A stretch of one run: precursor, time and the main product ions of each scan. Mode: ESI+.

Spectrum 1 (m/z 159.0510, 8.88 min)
144.0553|62
143.0729|3
142.0753|3
141.0759|7
141.0683|16
141.0617|8
131.0929|4
131.0859|10
130.0788|2
129.0762|4
129.0686|16
129.0575|5
128.0672|11
128.0597|6
117.0630|8
116.0658|13
116.0570|12
115.0559|100
92.0563|8
91.0631|9
91.0551|23
76.9334|4

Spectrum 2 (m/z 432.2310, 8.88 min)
391.2495|8
360.2540|9
323.1909|12
323.1767|8
305.1776|8
295.1902|56
291.1621|99
284.1493|11
264.1696|23
263.1776|69
263.1688|57
263.1589|63
259.1349|16
245.1719|12
245.1475|15
242.1664|13
232.1471|13
231.1463|43
231.1377|100
231.1107|14
203.1463|28
167.1211|8

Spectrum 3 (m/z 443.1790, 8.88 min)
443.1807|6
407.2784|6
385.2139|10
367.1568|7
362.1625|14
362.1359|13
361.1357|100
292.1600|8
291.1669|10
291.1555|7
265.1512|6
263.1814|5
263.1666|6
262.1543|8
260.1376|10
259.1378|24
247.0923|9
235.1711|6
231.1470|13
218.9031|7
137.0621|5
133.1055|7

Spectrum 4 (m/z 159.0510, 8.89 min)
145.0639|9
144.0592|69
143.0533|3
142.0695|2
141.0731|49
131.0907|3
130.0807|3
130.0742|4
129.0778|3
129.0642|4
122.0782|2
118.0703|3
117.0714|2
117.0646|3
116.0875|3
116.0645|34
115.0641|14
115.0543|100
103.0513|7
91.0557|21
72.0422|2
65.0374|2

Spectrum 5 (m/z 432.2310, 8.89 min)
391.2054|6
383.2287|6
355.2601|7
355.2120|10
351.1888|7
333.1572|9
323.1835|10
296.1989|12
295.1906|27
292.1626|14
291.1675|21
291.1563|24
273.1523|12
264.1670|13
263.1657|100
259.1382|11
252.2031|5
245.1543|7
232.1390|7
231.1394|47
203.1452|8
162.1411|5

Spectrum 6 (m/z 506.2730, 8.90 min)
461.3304|6
429.2668|9
383.2275|6
365.2227|5
365.1956|24
352.1842|6
351.1842|82
351.1688|34
333.1806|21
333.1676|13
324.1952|11
323.1931|14
320.1586|10
319.1559|42
305.1702|7
295.1956|6
292.1634|21
291.1612|100
263.1674|14
259.1336|10
231.1400|16
202.0457|5

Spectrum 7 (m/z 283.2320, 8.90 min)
283.2299|39
266.1903|28
255.2051|15
251.0889|10
244.1066|14
243.1387|11
227.1650|11
227.1300|10
222.1257|18
212.1428|12
187.1407|10
186.1338|15
185.1201|41
184.1183|39
177.8394|14
157.0831|22
138.0718|15
135.1170|11
133.1019|11
113.0264|100
95.0879|39
71.0828|14

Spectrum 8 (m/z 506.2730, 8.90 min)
417.2401|5
365.1965|22
352.1968|6
352.1836|11
351.1818|66
333.1708|22
324.0910|4
323.1856|30
320.1635|10
319.1554|52
305.1777|14
295.1906|3
292.1625|6
291.1626|100
269.1490|3
264.1706|4
263.1603|10
259.1387|10
231.1481|4
231.1358|5
161.1380|4
126.0917|3

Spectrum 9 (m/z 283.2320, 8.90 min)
266.1928|33
266.1161|14
265.1011|10
240.1753|10
222.1305|14
222.0584|9
220.0879|8
204.0684|9
190.0801|10
185.1321|14
181.0511|8
169.0419|9
157.1022|8
157.0896|7
139.0704|7
135.1166|7
134.1000|8
130.0661|12
113.0236|100
105.0672|9
95.0853|18
85.0267|9

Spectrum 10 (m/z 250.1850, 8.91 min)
235.1380|100
235.1014|11
235.0503|12
222.1340|20
222.1263|13
221.1223|51
220.1181|14
220.1086|13
209.1187|19
208.1082|19
194.1523|8
176.1398|9
162.0428|11
151.0077|16
145.1036|10
135.1211|11
121.0960|18
117.0737|11
104.0413|11
95.0868|35
93.0734|8
93.0644|15

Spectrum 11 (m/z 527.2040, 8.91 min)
481.3017|80
475.2279|77
470.1253|100
469.2210|61
446.1052|59
439.3441|55
425.2018|42
421.2599|62
411.2526|48
410.2332|53
410.2000|47
391.1155|58
381.1493|59
339.2482|45
322.1449|44
317.1676|78
292.1606|44
285.0847|53
217.0895|47
216.1763|64
210.0899|45
119.0805|45

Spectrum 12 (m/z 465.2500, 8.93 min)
448.2571|7
447.2978|9
437.2518|29
437.2321|25
436.2391|80
436.2243|43
419.2155|7
409.2113|100
408.1992|8
403.3358|15
398.1628|18
381.0234|7
367.1887|6
322.1620|6
307.1850|12
282.0960|7
266.1754|8
223.1392|6
179.1114|21
144.1082|10
141.1372|16
135.0838|9

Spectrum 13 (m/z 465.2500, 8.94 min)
447.3187|17
437.2303|10
436.2538|19
436.2303|100
425.1860|16
410.2203|13
409.2202|71
409.1996|43
408.1954|16
367.1507|14
361.9699|11
325.2706|15
323.6768|11
318.2300|12
284.1673|20
230.1193|16
229.1739|16
195.0991|12
172.0455|10
138.0928|12
121.1054|12
95.0913|11

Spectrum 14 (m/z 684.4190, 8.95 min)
592.3369|15
584.2749|18
514.3466|18
496.3327|100
496.3154|30
416.2313|14
415.2359|18
398.2326|18
398.2171|11
397.2245|11
369.1520|12
368.1623|13
357.1421|12
350.1445|20
344.2503|13
253.2026|21
252.1960|95
227.1390|13
227.1230|40
170.1207|31
152.1106|38
83.0898|11

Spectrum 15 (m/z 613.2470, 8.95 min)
605.3151|14
595.4752|14
568.3496|6
552.3362|6
506.4214|5
463.3427|6
393.2104|8
366.1180|6
365.1533|14
329.1643|7
327.1281|16
325.0988|12
313.1194|14
296.2481|7
253.1987|9
227.0644|8
226.0615|100
223.0257|6
139.0172|10
126.0125|11
126.0026|11
101.0626|6

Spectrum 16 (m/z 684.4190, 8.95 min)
684.4232|14
666.4299|49
666.4067|17
664.9318|10
566.3271|12
514.3348|17
497.3386|23
496.3391|84
496.3104|29
462.7298|12
415.2628|18
415.2437|17
415.2282|34
397.2495|12
288.1789|10
252.2150|13
252.1963|100
227.1330|16
171.1067|11
153.1131|9
152.1079|41
146.0870|12

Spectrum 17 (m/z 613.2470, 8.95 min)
613.2471|47
581.2828|14
578.2773|13
572.2974|12
555.1019|18
516.6190|17
487.2389|15
468.3217|15
447.8214|16
398.0608|12
333.1614|41
327.1361|21
325.1032|16
323.2239|13
246.0971|27
226.0704|52
226.0558|100
205.0569|13
160.0787|14
158.0806|13
139.0165|18
126.0126|36

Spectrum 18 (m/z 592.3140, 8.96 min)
592.3165|7
552.3658|3
544.2955|12
543.2840|6
516.2855|3
515.2946|14
484.2611|3
483.2579|16
455.2558|8
452.2472|21
452.2227|5
451.2365|100
423.2427|12
420.2150|14
419.2050|40
392.2165|5
391.2095|21
388.1896|4
387.1911|11
387.1730|15
359.1838|3
298.2720|3

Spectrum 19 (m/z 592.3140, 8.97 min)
592.3108|11
575.4247|6
543.2718|4
516.2975|3
515.2979|10
515.2753|7
483.2557|14
455.2810|4
455.2641|4
452.2386|18
451.2310|100
423.2476|5
423.2319|9
420.2304|5
420.2080|8
419.2068|26
392.2148|6
391.2231|9
391.2092|12
387.1790|23
359.1898|5
331.2034|4

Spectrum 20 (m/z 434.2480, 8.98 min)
357.2265|6
342.2533|2
325.2025|6
298.2066|6
297.2074|25
294.1944|3
294.1789|17
293.1750|82
275.1631|4
266.1829|3
265.1802|57
261.1472|7
247.1697|4
237.1809|2
234.1589|14
233.1545|100
215.1510|3
215.1390|3
206.1711|2
206.1593|3
205.1614|18
205.1521|10

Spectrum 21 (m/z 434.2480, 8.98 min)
357.2289|5
326.2076|3
325.2030|3
298.2118|6
297.2079|24
294.1812|15
293.1750|77
265.1803|36
262.1684|2
261.1611|4
261.1482|4
247.1705|2
237.1856|7
234.1582|6
233.1536|100
216.1193|3
215.1427|7
206.1617|2
205.1616|27
204.1174|2
123.0798|2

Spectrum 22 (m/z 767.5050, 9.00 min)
767.5099|100
750.3873|2
748.8907|3
727.2710|1
692.3165|2
685.2885|2
669.1537|2
656.3204|1
631.8854|1
629.3582|1
607.3012|1
601.8119|2
581.3262|2
579.8489|1
546.9324|2
511.8336|2
498.3290|1
371.3594|1
360.1936|1
311.7045|1
233.1330|1
133.0943|1

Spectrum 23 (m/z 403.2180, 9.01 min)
386.2402|10
385.2359|100
363.1303|8
360.1072|4
358.1991|5
341.2202|5
337.2112|4
331.0948|4
329.1694|4
322.3156|4
319.1301|4
315.1201|4
314.2909|4
312.3327|4
283.2817|4
254.1141|4
249.0621|4
191.1461|4
188.1589|4
188.0499|6
133.1009|6
96.0922|8

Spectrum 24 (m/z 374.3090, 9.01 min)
358.3212|4
333.2688|6
333.1795|4
329.1988|3
320.9567|4
293.2191|4
293.2057|3
293.1954|5
275.2604|4
275.1836|6
272.1448|7
242.2886|10
231.9664|3
225.1741|6
225.1413|3
225.0853|3
171.0986|4
162.0872|3
150.9771|3
134.0717|7
133.0654|100
132.0692|3

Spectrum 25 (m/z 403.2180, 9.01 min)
386.2444|37
385.2892|8
385.2362|100
385.0130|8
363.3506|7
358.3321|7
320.2314|9
319.2085|8
311.1965|8
308.1525|7
300.1553|10
272.1790|8
233.1661|7
231.1384|7
213.0581|7
192.8498|10
182.0524|7
174.1437|11
173.1190|7
123.0526|7
120.0775|7
100.1117|8

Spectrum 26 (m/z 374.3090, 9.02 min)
357.2166|3
356.3333|5
356.3151|4
339.2064|3
328.2663|6
325.0419|4
319.1742|6
292.2678|3
292.2085|5
291.2173|3
274.0850|4
254.8624|3
251.1231|6
242.2901|15
241.1019|6
230.0927|4
137.0609|4
134.0649|3
133.0669|100
106.0583|3
105.0749|7
81.0741|3

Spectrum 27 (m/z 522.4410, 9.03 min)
490.1475|38
479.2416|31
477.1992|32
451.3206|34
447.2433|59
437.1987|37
346.2040|34
340.3224|34
313.1341|42
310.3265|56
309.3419|38
309.3185|100
305.1310|40
257.3093|78
257.1991|68
256.3027|42
239.1952|32
229.1297|65
211.1368|31
207.0776|31
196.1359|37
156.1471|33

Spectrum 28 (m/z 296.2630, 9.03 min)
239.2332|50
212.1481|37
185.1192|34
163.0893|17
149.1307|18
130.0582|18
124.1206|23
121.0672|16
109.1052|44
109.0990|47
105.0779|25
98.1056|22
95.0891|100
95.0835|80
93.0762|33
85.1016|68
83.0872|32
79.0588|23
71.0897|35
71.0830|37
67.0547|30
58.0687|21

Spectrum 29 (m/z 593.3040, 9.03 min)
593.3070|9
576.3431|2
575.2933|3
489.0462|3
453.2404|3
452.2484|8
452.2314|3
438.2198|3
420.2062|3
391.2347|3
369.6761|2
328.1623|20
327.1984|2
327.1570|100
292.1855|3

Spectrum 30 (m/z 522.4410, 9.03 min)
506.3565|28
505.3921|37
505.3304|73
482.3477|31
481.3632|38
479.2321|33
439.1558|64
437.2234|64
399.0716|33
395.1606|32
335.2708|29
310.3244|37
309.3234|67
257.2057|41
257.1935|100
256.2954|54
255.2411|30
252.0967|33
224.1015|85
156.0771|27
133.0843|30
98.9840|59

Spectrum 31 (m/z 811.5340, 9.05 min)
811.5421|100
772.1595|1
766.3427|1
744.4188|2
729.2343|1
722.4226|1
721.8799|1
718.8804|1
686.3030|1
659.7247|1
651.3969|1
642.9655|1
622.6444|1
563.2131|1
534.2233|1
509.3175|5
487.2006|1
363.1167|1
323.1866|1
134.0862|1
127.1118|1
89.0619|2

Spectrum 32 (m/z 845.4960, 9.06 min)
845.4920|64
823.2712|15
787.3774|6
781.5679|7
761.3710|13
734.3961|13
730.8489|13
728.2856|6
724.7879|7
721.2857|11
705.2117|12
684.2511|6
603.3217|8
502.3437|17
501.3299|100
443.9588|6
426.2271|9
367.1565|11
281.2390|12
265.0928|10
262.7038|22
173.0884|8

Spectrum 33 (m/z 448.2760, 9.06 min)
412.3518|10
407.2264|7
388.1680|6
387.2671|10
377.2048|7
367.1567|100
366.2873|6
347.2629|5
333.0970|5
314.2184|5
290.1625|5
266.1629|6
261.1299|5
250.9820|5
248.2037|6
243.0736|6
211.1368|7
133.0687|6
130.0848|5
126.0272|8
120.0839|4
83.0549|8

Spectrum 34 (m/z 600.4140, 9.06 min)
554.2485|16
541.3455|9
517.3086|16
508.3799|10
500.8396|10
475.3632|10
448.2197|9
438.3144|11
386.2961|9
371.1288|10
367.1637|12
365.1119|8
331.1591|12
323.2453|9
296.2929|8
257.0608|9
249.2171|8
227.1518|10
177.1124|24
135.1180|17
102.0614|11
101.0591|100

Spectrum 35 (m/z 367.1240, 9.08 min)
331.2933|21
327.1652|67
327.1533|47
327.0746|18
325.1423|18
322.3225|54
322.3085|71
321.1985|25
292.3159|21
281.2071|18
281.1322|18
263.2057|52
235.1249|34
235.0935|18
229.1170|42
198.9722|100
198.9624|24
153.1465|20
152.1070|20
147.0493|42
128.1033|25
112.1266|23

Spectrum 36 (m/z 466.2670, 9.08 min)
367.1487|6
326.2808|17
326.2697|6
325.2745|100
294.2816|11
181.0908|2
155.0095|2

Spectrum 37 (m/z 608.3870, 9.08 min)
586.3353|37
567.2697|45
565.2515|47
563.3994|40
527.2184|36
523.2518|71
515.2786|38
479.3985|62
478.2926|31
440.6889|44
368.1660|29
363.2973|32
358.9673|29
337.2493|71
332.9984|47
327.1708|100
307.1418|40
263.2044|43
245.1420|34
231.0616|56
198.1512|54
155.1001|52

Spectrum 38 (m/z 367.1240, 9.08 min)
353.1524|36
351.2916|43
327.2599|47
327.1706|54
327.1604|68
327.1457|74
322.3109|37
286.1779|28
281.0064|32
264.2404|45
219.1190|46
207.1015|27
198.9791|42
198.9677|61
198.1582|41
198.1463|67
183.0303|33
180.1432|100
150.0646|35
125.1307|33
95.0842|31
91.0569|35

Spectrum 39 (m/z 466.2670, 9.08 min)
466.2692|5
449.2570|2
448.2798|5
357.1389|2
326.2747|17
325.2736|100
294.2961|5
294.2774|12
233.2287|4
173.0295|3
155.0131|2
153.1290|2
142.0294|5
129.0643|3
97.1035|3
95.0933|3
85.1095|3

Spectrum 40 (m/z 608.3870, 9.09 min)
592.3214|52
576.7822|92
566.5007|52
565.2049|85
523.2427|62
494.2056|48
481.0729|48
478.2075|58
468.2126|62
450.2129|71
450.1077|58
440.2341|48
377.0915|58
343.3245|75
339.1967|62
319.1512|48
291.1835|100
281.0990|65
277.8858|52
277.2540|79
243.0686|54
210.0882|54

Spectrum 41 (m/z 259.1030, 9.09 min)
259.0990|9
245.1212|21
245.1098|15
230.1040|11
175.1165|8
172.1239|11
171.1235|9
171.1184|18
158.1058|8
157.1142|13
157.1029|100
157.0955|37
157.0704|13
156.0941|16
144.0827|9
143.0864|44
142.0783|14
142.0727|15
132.0996|10
129.0745|42
129.0662|32
128.0607|14

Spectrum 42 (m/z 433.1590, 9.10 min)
416.2461|5
390.3726|4
350.7824|5
346.1896|7
345.3000|5
343.2176|4
330.9864|4
311.1912|8
310.8542|5
293.1794|15
293.1672|5
279.1590|100
277.1406|6
261.1461|6
251.1642|58
247.1351|17
229.1267|6
219.1452|44
219.1336|40
191.1400|16
137.0690|6
137.0597|4

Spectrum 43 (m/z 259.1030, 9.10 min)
245.1337|15
245.1196|13
227.1081|14
199.1143|24
171.1266|13
171.1174|29
167.0902|15
166.0816|11
158.1051|13
157.1009|100
156.0968|13
143.1012|21
143.0890|61
143.0792|13
142.0816|49
141.0706|22
130.0772|17
129.0721|76
128.0643|46
105.0704|21
105.0375|18
91.0545|40

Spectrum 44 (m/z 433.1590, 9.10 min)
415.2882|7
390.3832|7
371.2194|8
293.1706|22
279.1610|100
279.1502|38
277.1485|10
265.1855|10
251.1670|72
250.1591|8
247.1354|19
233.1561|14
223.1835|9
219.1456|49
219.1303|27
204.0816|10
201.1269|7
196.1677|9
191.1430|22
191.1368|7
116.9266|8
72.0830|10

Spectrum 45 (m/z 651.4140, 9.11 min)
633.3422|60
619.4091|53
588.7679|80
571.4347|45
525.2789|96
506.3238|62
452.2235|71
434.2641|55
388.7151|51
388.1622|78
363.2465|100
351.7181|45
263.1572|45
132.0837|47
127.0721|60

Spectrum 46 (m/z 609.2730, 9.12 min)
598.7742|23
591.3699|34
580.3083|21
539.3726|21
537.8146|33
535.2849|24
527.0118|21
520.4500|33
511.1945|36
509.3846|35
509.1222|30
423.7461|28
423.1792|37
405.6782|33
401.0061|26
395.7085|26
386.7221|41
383.3185|20
369.1299|20
337.1483|20
282.0626|26
210.0916|100

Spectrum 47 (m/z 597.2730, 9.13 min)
597.2754|100
592.4412|10
538.3817|11
515.2332|33
514.9551|13
505.2951|15
496.2733|17
493.2559|16
464.1507|11
451.2039|14
412.3749|10
385.0346|12
325.1636|12
311.1440|34
309.1324|41
309.1225|23
269.1115|17
210.0879|81
193.1343|19
110.0366|13
110.0287|14
99.0574|10

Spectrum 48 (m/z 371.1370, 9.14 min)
354.3363|4
354.2448|2
311.3092|15
310.3102|100
288.1611|3
251.1506|4
243.1302|3
219.1407|13
173.1342|3
147.1186|3
145.0994|3
135.0861|4
131.0828|2
123.0798|2
108.0936|2

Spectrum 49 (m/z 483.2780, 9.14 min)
466.2988|55
407.2823|53
402.2356|73
391.2459|65
362.1508|100
361.1467|94
342.3489|53
329.0738|100
321.1272|76
313.0341|55
293.0867|55
290.0959|57
285.1479|76
283.1954|57
282.1539|63
279.2061|53
259.0143|51
233.2323|57
188.0700|51
177.1136|69
173.1374|80
114.0927|76

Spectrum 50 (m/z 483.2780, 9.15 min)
466.2719|60
451.2309|45
443.2282|61
425.1854|70
415.2265|37
369.2495|39
361.1017|42
357.1603|73
357.1464|98
355.1227|66
334.2113|37
307.1815|57
299.1921|100
251.1395|45
228.1428|48
213.1118|40
192.1441|51
190.1274|48
187.1446|55
139.0596|45
133.0655|43
113.0480|43

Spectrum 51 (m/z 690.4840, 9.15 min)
674.5019|14
649.3915|8
645.3273|9
627.2479|9
616.2043|8
609.3563|12
585.7475|8
572.7310|8
553.0974|8
537.8184|8
467.2811|9
358.2139|7
357.2045|100
357.1505|11
343.1789|7
257.1636|11
257.1479|18
153.0276|8
133.0882|13
133.0787|9
89.0599|9
87.0504|10

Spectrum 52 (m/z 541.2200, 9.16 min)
523.3022|12
468.2779|8
460.2827|10
408.1941|9
384.2685|7
375.1884|7
369.1610|14
358.1604|16
343.2015|12
339.8089|10
333.2482|15
308.1291|8
295.2407|8
226.0694|35
226.0603|100
207.0903|8
143.1107|11
139.0196|7
139.0124|12
126.0178|11
126.0056|37
58.9949|9

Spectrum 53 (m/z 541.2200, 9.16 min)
524.4067|5
524.3887|7
497.2854|5
441.1994|4
401.1728|5
379.2714|6
334.2546|7
334.1753|4
327.1204|8
272.1698|4
265.1176|5
254.0910|6
243.1620|5
227.0686|14
227.0544|8
226.0612|100
168.1426|6
154.0425|8
140.0188|5
139.0166|17
126.0119|15
124.9412|5

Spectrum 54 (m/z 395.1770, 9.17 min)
359.3379|43
355.1853|40
336.9861|59
333.2536|59
322.3366|45
312.6759|83
309.1675|57
295.1620|47
227.7698|41
222.0871|41
220.2070|53
215.1463|41
196.1093|40
183.1244|86
181.0901|52
172.1374|43
155.0913|85
144.0797|60
125.0952|48
112.1302|100
108.0633|86
106.0728|43

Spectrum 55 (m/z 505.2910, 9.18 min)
488.3587|78
488.2916|100
465.2661|90
446.2187|89
442.2198|49
424.1410|87
423.9231|54
423.1435|57
396.1497|71
344.1487|71
335.1843|60
316.2088|56
275.1304|51
272.1670|62
237.1520|51
179.1325|54
164.0462|49
161.0929|74
159.0935|49
155.0942|74
150.0962|72
106.0519|74

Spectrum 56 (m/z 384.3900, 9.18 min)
366.2435|10
344.2374|21
344.2235|16
344.1941|10
343.2319|50
343.2199|100
343.1500|16
284.2706|22
256.1502|15
240.0986|11
237.1491|13
219.1496|21
219.1317|14
205.1222|11
191.1446|15
172.1251|20
148.0603|13
142.0298|11
135.1140|15
135.0677|18
133.1043|12
95.0885|10

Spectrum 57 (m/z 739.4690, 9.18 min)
739.4668|100
735.8400|12
718.3666|8
697.2914|8
658.9786|10
653.9858|8
640.3119|19
608.3100|9
607.4189|8
534.3153|13
483.1815|8
466.2369|10
459.4160|9
459.0313|10
447.0723|10
443.3088|17
414.0773|9
357.1523|9
328.0768|9
264.1738|9
263.1635|9
155.1178|8

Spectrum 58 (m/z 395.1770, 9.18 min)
355.2135|48
355.1224|43
339.1454|58
335.1050|39
313.2709|39
309.1776|60
309.1666|43
291.1744|68
287.1577|58
271.1351|49
255.1420|73
238.2491|37
227.1857|51
223.0699|58
199.0678|67
181.0990|35
181.0798|49
163.1093|100
140.1059|35
126.9993|38
107.0760|33
55.0601|46

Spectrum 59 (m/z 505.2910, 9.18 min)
487.4358|41
487.3353|47
470.2930|47
465.2692|63
464.2681|68
446.3005|51
445.2186|63
424.1613|82
424.1423|100
423.1353|42
416.1531|41
414.2069|41
402.9758|44
390.7169|58
351.2634|98
347.2552|41
331.1417|66
324.3427|53
311.2563|41
289.1494|47
203.1528|42
146.0995|66

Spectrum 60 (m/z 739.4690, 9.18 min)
721.3508|46
700.8257|75
693.4215|42
679.3986|44
625.7870|68
622.3140|56
617.0402|58
580.8845|54
569.3812|100
543.8923|42
534.3535|49
499.8928|49
488.2213|100
471.7181|51
467.2431|46
466.6945|49
410.2744|40
355.2017|44
315.0821|44
181.1191|40
161.1173|51
100.1084|40

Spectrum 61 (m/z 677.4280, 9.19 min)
677.4350|100
634.2674|3
620.3282|4
591.0046|4
561.2592|5
527.2713|6
479.2432|3
456.2445|9
439.2094|5
413.7560|3
407.2381|4
383.2509|3
334.2411|4
325.1417|3
319.2216|4
245.1577|3
239.2278|3
225.1133|4
223.1189|5
189.1298|3
149.0947|4
101.0559|3

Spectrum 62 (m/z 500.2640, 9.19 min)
469.2938|36
450.2235|66
444.1818|39
419.3040|47
381.2222|37
350.9801|45
329.1544|39
322.1646|45
303.1567|70
292.1080|73
286.2132|40
284.1884|40
271.0864|70
255.1612|44
247.1423|39
217.1317|49
210.0866|100
201.1426|40
164.1565|39
147.1082|45
110.0321|84
98.0594|34

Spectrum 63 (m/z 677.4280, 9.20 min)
673.8518|52
660.4093|50
656.6102|58
636.4156|46
618.3226|100
617.9363|46
615.4184|48
595.3393|79
587.3076|62
562.3124|50
548.3529|71
533.9669|52
443.1656|48
365.1263|46
349.2403|56
347.1387|85
331.2040|62
263.1779|56
224.1435|85
214.1495|44
161.1349|52
86.9948|48

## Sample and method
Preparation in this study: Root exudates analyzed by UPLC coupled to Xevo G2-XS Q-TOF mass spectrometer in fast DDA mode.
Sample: run type: pooled QC
Title: CoverCrop RootExudates LCMS/MS DDA
Repository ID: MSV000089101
